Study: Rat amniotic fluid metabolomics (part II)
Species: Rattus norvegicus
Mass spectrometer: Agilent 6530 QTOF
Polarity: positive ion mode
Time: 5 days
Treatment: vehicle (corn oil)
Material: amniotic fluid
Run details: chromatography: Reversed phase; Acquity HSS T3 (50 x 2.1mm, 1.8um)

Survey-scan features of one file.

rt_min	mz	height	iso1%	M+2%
24.02	703.576	2.1e5	43	10
24.02	371.266	2.1e5	44	-
24.02	722.546	4.4e4	86	-
24.02	400.765	2.1e4	48	-
24.02	787.526	2.1e4	49	18
24.02	756.544	1.3e4	73	-
24.03	413.241	1.8e4	46	-
24.03	380.251	1.5e4	50	-
24.04	793.544	1.2e4	50	-
24.06	852.550	2.0e4	53	20
24.10	828.551	1.7e4	57	-
24.11	728.521	1.2e5	40	10
24.11	706.539	5.8e4	43	11
24.11	372.747	5.7e4	44	-
24.16	851.709	2.8e4	60	-
24.16	671.574	2.7e4	50	-
24.17	853.721	1.6e4	-	-
24.17	384.272	1.3e4	47	-
24.17	695.573	2.1e4	53	16
24.22	732.554	7.5e4	44	12
24.22	385.754	6.9e4	45	-
24.23	754.537	1.7e5	44	11
24.23	822.523	1.3e4	53	-
24.24	727.574	5.9e4	47	15
24.24	372.273	3.6e4	45	-
24.24	705.591	3.2e4	46	12
24.27	828.553	8.6e4	53	15
24.27	422.763	2.7e4	58	-
24.27	807.570	1.9e4	32	-
24.33	805.049	1.9e4	-	-
24.34	804.553	3.3e5	49	14
24.34	782.570	2.0e5	48	12
24.34	410.762	1.2e5	48	-
24.34	801.542	1.8e4	100	-
24.34	872.538	1.5e4	59	-
24.34	866.522	1.2e4	50	21
24.35	478.330	1.6e4	28	-
24.35	862.509	1.3e4	54	47
24.38	560.502	1.4e4	38	-
24.40	780.553	2.1e5	47	-
24.40	758.570	1.1e5	46	12
24.40	398.762	7.2e4	48	-
24.40	848.537	1.3e4	51	-
24.40	781.048	1.2e4	-	-
24.47	830.568	6.6e4	51	18
24.47	423.770	3.1e4	54	-
24.47	808.585	3.8e4	49	17
24.52	430.381	4.4e4	-	-
24.52	452.364	4.0e4	30	6
24.52	429.373	3.0e4	-	-
24.52	431.386	2.1e4	25	4
24.52	748.529	2.8e4	47	14
24.52	393.742	2.0e4	44	-
24.52	770.514	1.2e4	46	16
24.59	753.590	1.8e5	46	12
24.59	731.608	7.1e4	44	13
24.59	385.281	6.5e4	48	-
24.60	369.353	1.4e5	27	4
24.60	806.568	7.4e4	49	-
24.60	695.575	7.3e4	51	14
24.60	830.570	4.7e4	52	-
24.60	784.585	3.5e4	56	17
24.60	851.711	2.5e4	58	-
24.60	740.558	2.5e4	48	18
24.60	411.770	2.5e4	48	-
24.60	827.711	2.2e4	60	-
24.60	423.771	1.9e4	57	-
24.61	671.575	5.6e4	50	13
24.61	724.529	4.2e4	47	14
24.61	788.557	3.7e4	55	23
24.61	381.742	3.6e4	47	-
24.61	562.517	2.3e4	39	-
24.61	766.573	1.7e4	51	-
24.61	746.514	1.3e4	-	-
24.64	774.543	1.4e4	48	22
24.65	814.562	2.1e4	58	-
24.67	756.553	3.1e5	45	11
24.67	734.570	1.3e5	44	12
24.67	753.557	1.3e4	-	-
24.68	386.762	6.7e4	46	-
24.69	757.049	1.8e4	-	-
24.69	824.539	1.6e4	52	-
24.73	695.574	2.3e4	52	17
24.76	790.572	3.5e4	51	24
24.76	768.588	1.6e4	-	-
24.81	760.587	2.1e5	47	12
24.81	779.561	2.4e4	103	-
24.82	399.771	1.2e5	45	-
24.82	478.331	1.6e4	31	-
24.82	844.538	1.4e4	50	19
24.82	782.569	3.3e5	47	12
24.82	783.065	2.9e4	-	-
24.83	840.533	1.4e4	-	-
24.84	850.553	1.7e4	47	-
24.87	755.602	1.4e4	-	-
24.88	816.585	3.7e4	56	17
24.89	816.589	4.0e4	52	15
24.89	794.604	1.6e4	52	-
24.90	856.585	5.3e4	51	16
24.90	436.780	1.3e4	58	-
24.92	695.574	2.2e4	54	17
24.93	671.574	1.5e4	51	14
24.97	768.555	1.3e4	59	24
25.00	832.584	3.0e5	51	15
25.00	810.602	2.1e5	48	14
25.00	424.778	1.0e5	51	-
25.00	829.572	2.2e4	103	-
25.00	833.079	1.7e4	-	-
25.00	894.551	1.2e4	55	19
25.01	506.361	1.4e4	35	7
25.07	786.601	9.2e4	50	13
25.07	808.583	1.9e5	50	-
25.07	412.778	5.3e4	51	-
25.16	742.573	2.1e4	45	17
25.16	720.591	1.2e4	44	14
25.17	687.499	2.5e4	56	14
25.23	776.561	1.7e4	54	-
25.23	407.757	1.6e4	53	-
25.24	695.574	2.9e4	-	-
25.25	663.497	3.4e4	44	12
25.27	671.574	2.3e4	46	15
25.27	613.481	1.5e4	43	12
25.27	696.578	1.4e4	-	-
25.31	746.607	3.4e4	46	14
25.32	768.589	6.2e4	47	14
25.32	392.780	1.4e4	55	-
25.33	781.620	2.0e4	54	15
25.33	834.598	1.7e4	-	-
25.33	759.637	1.3e4	56	19
25.34	639.495	1.3e4	47	-
25.37	830.647	1.3e4	52	-
25.37	663.459	2.1e4	46	12
25.38	685.436	2.0e5	45	10
25.38	708.512	4.0e4	47	13
25.38	736.543	2.7e4	52	14
25.38	392.230	1.6e4	-	-
25.45	784.583	2.9e4	-	-
25.45	762.601	2.5e4	43	12
25.45	400.778	2.1e4	54	-
25.45	785.599	1.4e4	-	-
25.47	589.481	1.8e4	39	12
25.63	810.599	6.3e4	47	-
25.63	788.617	3.6e4	50	15
25.63	413.786	2.6e4	55	-
25.68	639.496	5.7e4	46	11
25.69	811.659	3.4e4	46	13
25.70	833.650	3.8e4	54	16
25.70	425.311	2.9e4	57	-
25.77	689.512	2.6e4	45	14
25.78	615.496	4.3e4	41	10
25.91	665.513	4.2e4	45	12
25.93	806.649	1.7e4	51	17
25.98	121.051	4.1e4	6	-
26.02	641.513	3.8e4	45	12
26.06	904.745	3.1e4	-	-
26.07	832.665	2.6e4	55	16
26.13	903.742	5.1e4	-	-
26.13	906.759	1.8e4	-	-
26.23	905.755	3.4e4	-	-
26.31	591.497	2.9e4	41	9
26.35	787.669	1.7e4	51	16
26.37	413.311	2.4e4	50	-
26.48	835.666	8.9e4	53	15
26.48	426.319	4.2e4	51	-
26.49	813.683	3.9e4	54	16
26.52	668.593	1.5e4	52	16
26.57	617.513	7.7e4	39	9
26.57	618.515	3.2e4	22	5
26.85	643.528	5.4e4	42	12
26.90	667.529	7.4e4	43	14
26.96	121.051	4.8e4	8	-
26.96	143.032	1.7e4	-	-
26.96	561.399	1.6e4	-	-
27.20	834.680	1.6e4	52	19
27.53	670.609	3.2e4	-	-
27.53	671.604	1.9e4	-	-
27.62	875.713	1.3e4	62	-
27.78	427.328	1.6e4	54	-
27.78	815.701	1.4e4	52	-
28.09	881.748	2.0e4	22	-
28.28	879.742	1.1e5	58	-
28.86	853.726	2.4e4	60	-
29.24	672.626	2.8e4	46	13
